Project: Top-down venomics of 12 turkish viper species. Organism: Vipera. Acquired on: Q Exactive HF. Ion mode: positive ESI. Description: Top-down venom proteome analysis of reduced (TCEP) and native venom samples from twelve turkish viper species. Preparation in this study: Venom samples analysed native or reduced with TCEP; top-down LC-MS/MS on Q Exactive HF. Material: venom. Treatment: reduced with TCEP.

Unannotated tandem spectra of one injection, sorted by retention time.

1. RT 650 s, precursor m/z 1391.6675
155.081 (164)
175.087 (191)
181.097 (215)
213.123 (449)
227.103 (288)
245.095 (362)
282.124 (289)
284.124 (154)
335.171 (490)
340.187 (259)
353.182 (204)
381.177 (999)
398.203 (135)
429.159 (142)
442.208 (171)
466.266 (500)
494.261 (813)
539.261 (176)
622.298 (289)
674.350 (134)
686.296 (201)
706.377 (163)
738.349 (157)
745.330 (186)
858.414 (158)
935.462 (158)
1002.467 (191)
1070.530 (149)
1087.557 (189)
1097.541 (133)
1115.552 (405)
1116.555 (197)
1179.550 (302)
1180.553 (149)
1327.668 (180)
1391.667 (158)

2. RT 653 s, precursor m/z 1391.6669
155.082 (185)
175.087 (176)
181.097 (195)
213.123 (482)
227.103 (311)
245.095 (379)
282.124 (307)
284.124 (181)
335.171 (438)
340.187 (210)
353.182 (233)
363.166 (138)
381.177 (999)
382.180 (136)
398.203 (132)
429.159 (137)
442.208 (169)
466.266 (455)
494.261 (656)
495.264 (153)
539.261 (158)
622.298 (270)
674.351 (137)
686.296 (150)
706.377 (148)
738.349 (128)
745.330 (165)
858.414 (150)
1002.468 (163)
1070.531 (127)
1087.557 (135)
1115.552 (321)
1116.555 (176)
1179.550 (228)
1180.553 (139)
1327.668 (161)

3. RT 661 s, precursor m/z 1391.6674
155.082 (230)
175.087 (183)
181.097 (215)
213.123 (540)
227.103 (376)
245.096 (418)
282.124 (401)
284.124 (200)
335.171 (480)
336.175 (135)
340.187 (202)
353.182 (224)
365.161 (140)
381.177 (999)
382.180 (342)
398.203 (133)
429.159 (147)
442.209 (155)
466.266 (466)
467.270 (213)
494.261 (653)
495.264 (354)
539.261 (148)
622.298 (222)
623.302 (166)
745.331 (152)
746.334 (155)
859.418 (165)
1003.472 (167)
1071.534 (201)
1088.561 (182)
1098.545 (151)
1116.556 (340)
1117.559 (134)
1180.554 (261)
1328.672 (220)

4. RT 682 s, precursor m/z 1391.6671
155.082 (169)
175.087 (189)
181.097 (155)
213.123 (415)
217.144 (160)
227.103 (275)
245.095 (338)
282.124 (301)
284.124 (149)
335.171 (393)
340.187 (204)
353.182 (220)
381.177 (999)
429.159 (142)
442.208 (161)
466.266 (428)
494.261 (706)
539.261 (174)
596.283 (138)
622.298 (262)
686.296 (208)
745.330 (170)
830.419 (150)
858.414 (202)
935.462 (142)
1002.468 (172)
1070.530 (189)
1087.557 (142)
1097.541 (160)
1115.552 (354)
1116.555 (197)
1151.555 (149)
1179.550 (327)
1180.553 (158)
1327.668 (203)
1391.666 (141)

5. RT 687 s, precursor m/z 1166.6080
303.331 (19)
559.322 (45)
616.343 (24)
713.396 (91)
714.399 (19)
727.329 (15)
744.355 (35)
802.422 (15)
813.402 (12)
838.398 (18)
855.424 (31)
884.475 (15)
899.475 (78)
900.479 (29)
909.471 (34)
910.474 (13)
925.454 (13)
926.497 (86)
927.501 (31)
937.466 (17)
954.492 (20)
972.503 (14)
1027.534 (25)
1028.537 (13)
1052.529 (43)
1053.533 (24)
1069.556 (115)
1070.559 (48)
1106.576 (30)
1107.580 (19)
1122.618 (13)
1124.587 (93)
1125.590 (49)
1149.582 (202)
1150.585 (104)
1166.608 (999)

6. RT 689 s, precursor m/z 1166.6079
303.330 (16)
559.322 (51)
560.325 (16)
616.343 (28)
713.396 (109)
714.399 (34)
727.329 (20)
744.355 (39)
802.422 (21)
838.397 (25)
855.423 (50)
856.427 (20)
884.475 (17)
899.475 (85)
900.478 (31)
909.471 (37)
925.454 (19)
926.497 (99)
927.501 (43)
937.465 (18)
954.492 (23)
1027.534 (27)
1028.537 (16)
1052.529 (52)
1053.532 (33)
1069.555 (115)
1070.559 (69)
1106.576 (34)
1107.578 (26)
1122.618 (16)
1124.586 (103)
1125.590 (62)
1149.582 (223)
1150.585 (131)
1151.588 (34)
1166.608 (999)

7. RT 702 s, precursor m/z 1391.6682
155.082 (161)
175.087 (266)
181.097 (185)
213.123 (499)
227.103 (336)
245.096 (410)
282.124 (193)
284.124 (158)
335.171 (464)
340.187 (235)
353.182 (223)
381.177 (999)
382.180 (167)
399.170 (149)
424.198 (127)
442.208 (131)
466.266 (522)
494.261 (839)
495.264 (163)
539.261 (166)
622.298 (317)
674.351 (155)
686.297 (256)
706.377 (140)
738.349 (216)
776.373 (133)
1002.468 (139)
1066.466 (139)
1087.557 (160)
1115.552 (435)
1116.556 (252)
1179.551 (367)
1180.554 (237)
1327.668 (193)
1328.672 (161)
1391.667 (155)

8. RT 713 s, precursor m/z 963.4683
70.066 (160)
155.082 (76)
175.087 (127)
199.108 (45)
227.103 (127)
240.146 (47)
268.140 (320)
284.124 (57)
353.182 (136)
381.177 (172)
442.220 (55)
453.188 (127)
466.266 (33)
470.215 (131)
721.341 (49)
822.389 (431)
823.393 (124)
850.384 (999)
851.388 (346)
935.473 (224)
936.477 (91)
963.468 (163)

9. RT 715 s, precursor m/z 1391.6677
175.087 (207)
181.097 (148)
213.123 (459)
227.103 (243)
245.095 (447)
282.124 (247)
335.171 (465)
340.187 (236)
353.182 (167)
363.166 (142)
381.177 (999)
398.203 (139)
442.208 (171)
466.266 (519)
494.261 (862)
539.261 (181)
561.267 (138)
622.298 (292)
674.351 (179)
686.296 (237)
706.377 (170)
738.349 (227)
745.330 (150)
830.419 (144)
858.414 (140)
1002.468 (192)
1066.466 (142)
1087.557 (172)
1115.552 (534)
1116.556 (201)
1151.555 (168)
1179.550 (480)
1180.553 (234)
1327.668 (267)
1328.672 (160)
1391.667 (216)

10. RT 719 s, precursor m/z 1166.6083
303.331 (13)
381.177 (22)
559.321 (41)
616.343 (28)
713.396 (79)
714.399 (19)
727.329 (15)
744.355 (18)
802.422 (15)
838.397 (19)
855.423 (36)
884.475 (13)
899.475 (72)
900.479 (26)
909.471 (33)
910.474 (14)
925.454 (21)
926.497 (73)
927.501 (25)
937.466 (15)
954.491 (20)
972.502 (17)
1009.522 (12)
1027.533 (23)
1028.536 (13)
1052.529 (57)
1053.532 (24)
1069.555 (91)
1070.559 (44)
1106.576 (28)
1107.578 (16)
1124.586 (94)
1125.590 (41)
1149.581 (192)
1150.585 (115)
1166.608 (999)

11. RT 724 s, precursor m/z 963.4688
70.066 (168)
138.055 (33)
155.082 (99)
175.087 (174)
199.108 (57)
219.033 (31)
227.103 (145)
240.146 (66)
252.134 (31)
268.140 (393)
269.144 (38)
284.124 (56)
353.182 (145)
381.177 (201)
382.180 (36)
442.220 (70)
453.188 (144)
454.191 (33)
466.266 (36)
470.215 (151)
471.218 (32)
624.289 (39)
721.342 (47)
822.389 (445)
823.393 (139)
850.384 (999)
851.388 (432)
852.391 (89)
935.473 (242)
936.477 (110)
937.480 (33)
963.468 (131)

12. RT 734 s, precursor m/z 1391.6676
155.082 (165)
175.087 (319)
181.097 (156)
213.123 (448)
227.103 (309)
245.095 (381)
282.124 (174)
284.124 (147)
335.171 (444)
340.187 (202)
353.182 (216)
363.166 (138)
381.177 (999)
382.180 (160)
398.203 (124)
424.198 (127)
466.266 (441)
494.261 (793)
495.264 (158)
539.261 (131)
622.298 (292)
674.351 (134)
686.297 (190)
706.377 (163)
738.349 (161)
776.373 (137)
1002.468 (191)
1087.557 (166)
1115.552 (422)
1116.556 (252)
1151.556 (142)
1179.550 (320)
1180.554 (227)
1327.669 (173)
1328.672 (176)
1391.667 (190)

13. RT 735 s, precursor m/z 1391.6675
155.081 (165)
175.087 (257)
181.097 (176)
213.123 (437)
219.025 (122)
227.103 (340)
245.095 (329)
282.124 (158)
284.124 (136)
335.171 (450)
336.175 (132)
340.187 (164)
353.182 (199)
363.166 (135)
381.177 (999)
382.180 (314)
466.266 (433)
467.269 (217)
494.261 (671)
495.264 (393)
539.261 (128)
622.298 (267)
623.301 (155)
674.350 (137)
687.300 (130)
739.353 (122)
1003.472 (149)
1067.469 (140)
1088.560 (205)
1115.552 (130)
1116.555 (515)
1117.558 (183)
1152.559 (157)
1180.553 (386)
1181.557 (175)
1328.671 (284)

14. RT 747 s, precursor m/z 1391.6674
155.082 (153)
175.087 (261)
181.097 (194)
213.123 (439)
227.103 (275)
245.095 (416)
282.124 (245)
335.171 (476)
340.187 (249)
353.182 (238)
363.166 (128)
381.177 (999)
429.159 (130)
442.208 (175)
466.266 (539)
494.261 (831)
539.261 (204)
622.298 (332)
674.351 (164)
686.297 (199)
706.377 (150)
738.349 (180)
745.330 (161)
1002.468 (195)
1066.466 (155)
1070.530 (175)
1087.557 (176)
1097.542 (151)
1115.552 (447)
1116.555 (202)
1161.539 (129)
1179.550 (382)
1180.553 (162)
1327.669 (252)
1328.671 (180)
1391.667 (202)

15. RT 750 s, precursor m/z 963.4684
70.066 (205)
112.087 (36)
155.081 (104)
175.087 (127)
199.108 (57)
219.033 (41)
227.103 (148)
240.145 (55)
252.134 (33)
268.140 (395)
284.124 (62)
353.182 (136)
381.177 (213)
442.220 (61)
453.188 (123)
466.266 (31)
470.214 (145)
510.256 (34)
607.262 (32)
721.341 (52)
822.389 (439)
823.393 (139)
850.384 (999)
851.387 (346)
935.473 (241)
936.477 (97)
963.468 (231)

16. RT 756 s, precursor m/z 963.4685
70.066 (227)
112.087 (33)
155.081 (107)
175.087 (166)
199.108 (72)
227.103 (177)
240.145 (69)
252.134 (37)
268.140 (423)
269.144 (36)
284.124 (74)
353.182 (160)
381.177 (221)
382.180 (34)
425.193 (31)
442.220 (62)
453.188 (166)
454.191 (36)
466.266 (43)
470.215 (157)
471.218 (33)
550.241 (33)
624.289 (37)
721.341 (57)
822.389 (460)
823.392 (179)
850.384 (999)
851.387 (442)
852.390 (82)
935.473 (256)
936.477 (113)
937.480 (31)
963.468 (173)

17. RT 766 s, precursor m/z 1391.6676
155.082 (173)
175.087 (163)
181.097 (148)
213.123 (478)
227.103 (277)
245.095 (386)
282.124 (292)
284.124 (146)
335.171 (418)
340.187 (232)
353.182 (217)
381.177 (999)
382.180 (162)
442.208 (132)
466.266 (529)
494.261 (679)
495.264 (157)
539.261 (134)
622.298 (220)
674.351 (164)
686.297 (188)
706.377 (130)
738.349 (165)
745.330 (172)
858.414 (150)
1002.468 (126)
1066.466 (132)
1070.530 (170)
1087.557 (152)
1115.552 (303)
1116.555 (242)
1179.550 (252)
1180.553 (151)
1327.668 (181)
1328.671 (176)
1391.667 (167)

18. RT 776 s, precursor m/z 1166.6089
138.055 (21)
219.032 (29)
219.034 (44)
245.095 (18)
303.330 (17)
381.177 (29)
494.261 (16)
559.322 (50)
616.343 (32)
713.395 (89)
714.399 (29)
744.355 (27)
802.422 (20)
838.397 (19)
855.423 (39)
899.475 (82)
900.479 (21)
909.470 (31)
925.454 (16)
926.497 (92)
927.501 (28)
954.492 (27)
972.502 (26)
1027.533 (31)
1052.529 (54)
1053.532 (26)
1069.555 (106)
1070.559 (47)
1106.576 (29)
1107.578 (21)
1122.619 (23)
1124.586 (107)
1125.590 (45)
1149.582 (224)
1150.585 (89)
1166.608 (999)

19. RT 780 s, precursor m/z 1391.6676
155.082 (170)
175.087 (156)
181.097 (198)
213.123 (496)
227.103 (287)
245.096 (383)
282.124 (299)
284.124 (156)
335.171 (405)
340.187 (239)
353.182 (241)
363.166 (134)
381.177 (999)
442.208 (167)
466.266 (472)
494.261 (758)
539.261 (169)
622.298 (276)
674.351 (149)
686.297 (189)
738.349 (169)
745.331 (171)
858.414 (139)
935.462 (123)
1002.468 (195)
1070.531 (166)
1087.557 (167)
1097.542 (160)
1115.552 (398)
1116.556 (177)
1161.540 (142)
1179.550 (310)
1180.554 (177)
1327.669 (229)
1328.672 (138)
1391.667 (200)

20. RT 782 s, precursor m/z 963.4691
70.066 (172)
112.087 (32)
155.082 (80)
175.087 (107)
199.108 (47)
219.029 (34)
227.103 (120)
240.145 (59)
252.134 (30)
268.140 (322)
284.124 (64)
353.182 (131)
381.177 (161)
442.220 (54)
453.188 (107)
466.266 (43)
470.215 (150)
721.341 (43)
822.389 (417)
823.393 (120)
850.384 (999)
851.388 (320)
935.473 (257)
936.477 (91)
963.468 (150)

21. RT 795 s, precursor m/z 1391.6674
155.082 (227)
175.087 (204)
181.097 (254)
213.123 (443)
227.103 (304)
245.096 (475)
282.124 (351)
283.127 (135)
284.124 (201)
335.171 (399)
336.175 (160)
340.187 (221)
353.182 (186)
363.166 (125)
381.177 (999)
382.180 (358)
398.203 (143)
466.266 (383)
467.270 (225)
494.261 (648)
495.264 (310)
622.298 (180)
623.302 (184)
686.297 (126)
746.334 (164)
859.418 (160)
1003.472 (143)
1067.470 (126)
1071.534 (157)
1088.561 (161)
1098.545 (129)
1116.556 (391)
1117.559 (127)
1162.543 (117)
1180.554 (281)
1328.672 (203)

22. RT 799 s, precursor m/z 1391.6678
155.082 (145)
175.087 (177)
181.097 (201)
213.123 (462)
227.103 (301)
245.095 (394)
282.124 (343)
284.124 (137)
335.171 (427)
340.187 (231)
353.182 (182)
381.177 (999)
382.180 (168)
429.159 (188)
466.266 (454)
494.261 (743)
495.264 (161)
622.298 (250)
674.351 (149)
686.297 (173)
706.377 (143)
738.349 (152)
745.330 (185)
830.419 (156)
858.414 (206)
1002.468 (175)
1070.530 (191)
1087.557 (148)
1097.541 (139)
1115.552 (349)
1116.556 (188)
1179.550 (267)
1180.554 (202)
1327.669 (204)
1328.672 (139)
1391.667 (139)

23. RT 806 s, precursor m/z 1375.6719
155.081 (162)
181.097 (180)
213.123 (413)
227.103 (281)
245.095 (464)
284.124 (134)
335.171 (442)
340.187 (231)
353.182 (181)
363.166 (138)
381.177 (999)
398.203 (158)
399.169 (137)
466.266 (503)
494.261 (877)
495.264 (129)
561.267 (143)
578.308 (125)
606.303 (322)
625.265 (167)
670.301 (269)
674.351 (224)
706.377 (183)
738.349 (278)
760.377 (135)
986.472 (208)
1050.471 (182)
1071.562 (244)
1099.557 (628)
1100.560 (278)
1135.560 (183)
1163.555 (571)
1164.558 (303)
1311.673 (333)
1312.676 (210)
1375.672 (302)

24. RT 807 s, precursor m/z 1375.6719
155.081 (153)
181.097 (177)
213.123 (465)
227.103 (257)
245.095 (426)
284.124 (119)
335.171 (454)
340.187 (255)
353.182 (226)
363.166 (123)
381.177 (999)
382.180 (156)
398.203 (154)
399.170 (130)
466.266 (445)
494.261 (775)
495.264 (153)
523.266 (127)
561.267 (132)
606.303 (276)
625.265 (122)
670.301 (208)
674.351 (189)
706.377 (144)
738.349 (197)
986.473 (164)
1050.471 (129)
1071.562 (177)
1099.557 (427)
1100.560 (213)
1135.560 (152)
1163.555 (379)
1164.558 (233)
1311.673 (201)
1312.677 (167)
1375.672 (178)

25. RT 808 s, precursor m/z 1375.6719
155.082 (200)
159.092 (116)
181.097 (204)
213.123 (445)
227.103 (309)
245.095 (497)
279.145 (130)
284.124 (152)
335.171 (433)
336.175 (172)
337.187 (129)
340.187 (223)
353.182 (218)
381.177 (999)
382.180 (364)
398.203 (124)
399.170 (130)
466.266 (383)
467.269 (218)
494.261 (638)
495.264 (347)
606.303 (235)
607.307 (186)
674.351 (121)
738.349 (124)
739.353 (131)
987.477 (157)
1051.475 (127)
1072.566 (169)
1099.557 (127)
1100.560 (450)
1101.564 (147)
1136.564 (129)
1164.559 (352)
1165.563 (118)
1312.677 (246)

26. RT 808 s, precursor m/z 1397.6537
148.183 (40)
726.343 (85)
728.359 (127)
729.362 (30)
908.449 (33)
980.460 (139)
981.463 (52)
1008.455 (173)
1009.458 (70)
1093.544 (71)
1121.539 (30)
1236.602 (106)
1237.605 (58)
1333.655 (999)
1334.658 (656)
1397.654 (229)

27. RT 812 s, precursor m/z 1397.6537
148.183 (40)
631.306 (34)
726.343 (89)
727.347 (36)
728.359 (157)
729.362 (53)
908.449 (39)
980.460 (140)
981.463 (82)
1008.455 (203)
1009.458 (112)
1093.544 (83)
1094.547 (46)
1121.539 (34)
1236.602 (123)
1237.606 (76)
1333.655 (999)
1334.658 (775)
1335.661 (260)
1397.654 (211)

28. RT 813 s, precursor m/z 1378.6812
155.082 (225)
181.097 (253)
213.123 (510)
214.127 (148)
227.103 (334)
245.096 (464)
246.099 (137)
284.124 (170)
335.171 (461)
336.175 (219)
337.187 (131)
340.187 (229)
353.182 (236)
381.177 (999)
382.180 (468)
398.203 (148)
466.266 (427)
467.269 (271)
494.261 (740)
495.264 (502)
606.304 (212)
607.307 (224)
671.305 (155)
674.351 (137)
675.354 (136)
707.381 (129)
739.353 (140)
988.480 (142)
1073.569 (200)
1099.557 (143)
1100.561 (243)
1101.564 (502)
1137.568 (165)
1164.559 (169)
1165.563 (492)
1313.680 (393)

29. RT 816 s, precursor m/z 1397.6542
726.343 (46)
727.347 (41)
728.359 (64)
729.362 (63)
980.460 (48)
981.464 (100)
1008.455 (65)
1009.458 (142)
1010.462 (37)
1094.548 (61)
1237.606 (101)
1238.609 (38)
1333.656 (96)
1334.658 (999)
1335.661 (417)
1336.665 (96)

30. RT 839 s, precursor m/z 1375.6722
155.081 (136)
181.097 (160)
213.123 (488)
227.103 (277)
245.095 (500)
284.124 (146)
335.171 (484)
340.187 (244)
353.182 (186)
363.166 (140)
381.177 (999)
398.203 (140)
399.170 (152)
466.266 (545)
494.261 (882)
495.264 (140)
523.266 (143)
561.267 (155)
606.303 (287)
625.265 (141)
670.302 (251)
674.351 (199)
706.377 (181)
738.349 (243)
760.378 (161)
986.473 (198)
1050.471 (190)
1071.562 (280)
1099.557 (539)
1100.560 (258)
1135.560 (163)
1163.555 (506)
1164.559 (251)
1311.673 (255)
1312.677 (198)
1375.672 (285)

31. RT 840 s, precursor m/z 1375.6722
155.082 (136)
181.097 (188)
213.123 (397)
227.103 (267)
245.095 (446)
284.124 (140)
335.171 (473)
340.187 (229)
353.182 (209)
381.177 (999)
382.180 (155)
398.203 (147)
426.214 (131)
466.266 (456)
467.269 (113)
494.261 (798)
495.264 (160)
561.267 (135)
606.304 (267)
625.265 (114)
646.356 (120)
670.302 (222)
674.351 (190)
706.377 (176)
738.349 (211)
760.378 (122)
986.473 (190)
1071.562 (168)
1099.557 (444)
1100.561 (264)
1135.560 (142)
1163.555 (365)
1164.559 (249)
1311.674 (192)
1312.677 (143)
1375.672 (164)

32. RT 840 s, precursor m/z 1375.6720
155.082 (177)
181.097 (222)
213.123 (520)
227.103 (317)
245.095 (505)
279.145 (151)
284.124 (147)
335.171 (489)
336.175 (157)
340.187 (235)
353.182 (208)
381.177 (999)
382.180 (372)
398.203 (148)
466.266 (467)
467.269 (247)
494.261 (786)
495.264 (424)
606.303 (218)
607.307 (210)
670.302 (168)
671.305 (151)
674.351 (152)
675.354 (146)
739.352 (178)
987.476 (226)
1051.475 (157)
1072.566 (226)
1099.557 (180)
1100.560 (590)
1101.564 (191)
1136.564 (176)
1164.559 (579)
1165.563 (202)
1312.677 (352)
1313.680 (202)

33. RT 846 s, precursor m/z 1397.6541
148.183 (42)
726.343 (87)
728.359 (115)
980.460 (139)
981.463 (35)
1008.455 (167)
1009.459 (69)
1093.544 (74)
1236.603 (91)
1237.605 (57)
1333.656 (999)
1334.659 (601)
1397.654 (213)

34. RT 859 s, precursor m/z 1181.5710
155.081 (28)
227.103 (45)
245.095 (55)
335.171 (27)
358.197 (59)
381.177 (67)
512.271 (194)
513.275 (33)
574.284 (34)
606.303 (32)
670.301 (32)
728.358 (107)
756.359 (29)
811.349 (59)
814.349 (44)
839.344 (91)
840.348 (26)
856.371 (105)
857.375 (27)
914.438 (91)
915.441 (30)
924.433 (28)
941.460 (73)
969.454 (28)
1067.491 (43)
1084.518 (87)
1085.522 (34)
1117.568 (46)
1118.571 (27)
1121.538 (64)
1122.542 (33)
1139.549 (107)
1140.553 (53)
1164.544 (202)
1165.548 (92)
1181.571 (999)

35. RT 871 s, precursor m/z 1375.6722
155.082 (131)
181.097 (172)
213.123 (428)
227.103 (274)
245.095 (455)
335.171 (459)
337.187 (128)
340.187 (199)
353.182 (209)
363.166 (135)
381.177 (999)
398.203 (145)
399.170 (147)
466.266 (490)
494.261 (878)
495.264 (126)
523.266 (130)
561.267 (139)
606.303 (298)
625.265 (164)
670.302 (246)
674.351 (225)
706.377 (186)
738.349 (283)
760.378 (147)
986.473 (223)
1050.471 (153)
1071.562 (246)
1099.557 (556)
1100.561 (251)
1135.561 (186)
1163.555 (502)
1164.559 (240)
1311.674 (286)
1312.677 (185)
1375.672 (261)

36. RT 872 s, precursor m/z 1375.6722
155.081 (134)
181.097 (198)
213.123 (418)
227.103 (295)
245.095 (461)
284.124 (144)
335.171 (460)
340.187 (232)
353.182 (188)
363.166 (136)
381.177 (999)
382.180 (162)
398.203 (139)
466.266 (490)
494.261 (840)
495.264 (177)
561.267 (139)
606.303 (303)
625.265 (163)
646.356 (133)
670.302 (228)
674.351 (205)
706.377 (151)
738.349 (230)
760.378 (159)
986.473 (200)
1050.471 (157)
1071.562 (221)
1099.557 (447)
1100.561 (265)
1135.561 (132)
1163.555 (381)
1164.559 (279)
1311.673 (209)
1312.677 (182)
1375.672 (198)

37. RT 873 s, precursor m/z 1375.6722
155.082 (179)
181.097 (231)
213.123 (481)
227.103 (342)
245.095 (472)
284.124 (184)
335.171 (503)
336.175 (173)
340.187 (211)
353.182 (217)
363.166 (142)
381.177 (999)
382.180 (359)
398.203 (138)
466.266 (474)
467.269 (244)
494.261 (703)
495.264 (381)
606.304 (225)
607.307 (177)
670.302 (164)
671.305 (155)
674.351 (134)
707.381 (128)
739.353 (138)
987.477 (211)
1051.475 (146)
1072.566 (222)
1099.557 (154)
1100.561 (562)
1101.564 (179)
1136.564 (183)
1164.559 (534)
1165.564 (148)
1312.677 (316)
1313.680 (155)

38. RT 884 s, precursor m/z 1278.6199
129.102 (188)
136.076 (145)
138.055 (298)
155.081 (172)
159.092 (149)
181.097 (197)
227.103 (410)
245.095 (458)
284.124 (175)
303.329 (390)
335.171 (531)
340.187 (283)
353.182 (159)
363.166 (139)
381.177 (972)
382.180 (145)
420.224 (140)
466.266 (500)
494.261 (999)
495.264 (167)
523.266 (152)
578.308 (135)
606.303 (335)
609.324 (484)
670.302 (301)
674.351 (164)
738.349 (159)
853.412 (180)
986.473 (178)
1071.562 (180)
1099.557 (421)
1100.560 (174)
1163.555 (216)
1214.620 (568)
1215.624 (286)
1278.619 (384)

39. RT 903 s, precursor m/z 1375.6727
155.082 (125)
181.097 (166)
213.123 (450)
227.103 (276)
245.095 (490)
284.124 (136)
335.171 (436)
337.187 (139)
340.187 (221)
353.182 (203)
363.166 (128)
381.177 (999)
398.203 (166)
399.170 (159)
466.266 (528)
494.261 (876)
495.264 (136)
561.267 (149)
606.304 (325)
625.265 (143)
670.302 (240)
674.351 (238)
706.377 (192)
738.349 (226)
760.378 (141)
986.473 (177)
1050.471 (181)
1071.562 (194)
1099.557 (507)
1100.561 (231)
1135.561 (166)
1163.555 (489)
1164.559 (246)
1311.674 (260)
1312.677 (183)
1375.672 (245)

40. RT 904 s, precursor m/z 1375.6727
155.082 (128)
181.097 (184)
213.123 (413)
227.103 (313)
245.095 (464)
284.124 (146)
335.171 (525)
337.187 (129)
340.187 (253)
353.182 (190)
363.166 (145)
381.177 (999)
382.180 (130)
398.203 (149)
399.170 (143)
466.266 (514)
494.261 (753)
495.264 (175)
523.266 (134)
561.267 (138)
606.303 (307)
670.302 (205)
674.351 (176)
706.377 (154)
738.349 (234)
986.473 (184)
1050.471 (130)
1071.562 (182)
1099.557 (466)
1100.561 (267)
1135.561 (149)
1163.555 (357)
1164.559 (262)
1311.673 (215)
1312.677 (184)
1375.672 (185)
